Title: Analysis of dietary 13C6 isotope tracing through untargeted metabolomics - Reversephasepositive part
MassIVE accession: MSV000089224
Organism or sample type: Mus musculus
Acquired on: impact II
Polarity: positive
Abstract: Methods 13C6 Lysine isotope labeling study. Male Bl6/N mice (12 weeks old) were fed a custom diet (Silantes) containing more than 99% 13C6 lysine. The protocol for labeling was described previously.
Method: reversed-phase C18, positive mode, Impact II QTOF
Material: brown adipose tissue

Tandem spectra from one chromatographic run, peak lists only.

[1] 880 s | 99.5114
Mid, 5–30 % at m/z 98.0005	79.9964	74.9374	59.9300.
High, > 30 % at m/z 97.0094	89.0022	88.0041	83.9968	78.9987	57.9347.

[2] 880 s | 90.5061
Low, ≤ 5 % at m/z 61.9277	54.9372.
Mid, 5–30 % at m/z 89.0020	88.0042	84.9456	83.9972	79.9971	78.9991.
High, > 30 % at m/z 59.9300	57.9346.

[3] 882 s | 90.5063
Low, ≤ 5 % at m/z 71.9400	61.9268	54.9370.
Mid, 5–30 % at m/z 89.0022	88.0042	78.9991	70.9899	65.9927.
High, > 30 % at m/z 59.9300	57.9345.

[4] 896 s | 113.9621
Mid, 5–30 % at m/z 98.0021	97.0096	83.9968.
High, > 30 % at m/z 89.0018	88.0044	79.9968	78.9988	72.9368	59.9302	57.9347.

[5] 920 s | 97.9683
Mid, 5–30 % at m/z 96.0090	88.0037	68.9935	56.9423.
High, > 30 % at m/z 87.0043	82.9967	81.9372	77.9988	72.9370	55.9342.

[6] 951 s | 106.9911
Mid, 5–30 % at m/z 96.0089	86.0061	81.9374	77.0012	72.9368	68.9937.
High, > 30 % at m/z 87.0040	82.9965	77.9985	55.9339.

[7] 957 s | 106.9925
Mid, 5–30 % at m/z 99.9482	96.0096	86.0059	82.9951	81.9374	72.9365	68.9935	55.9342.
High, > 30 % at m/z 87.0037	77.9986.

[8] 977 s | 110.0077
Mid, 5–30 % at m/z 99.9485	96.0088	82.9963	59.9304	57.9344.
High, > 30 % at m/z 88.0047	87.0040	77.9986	72.9366	55.9340.
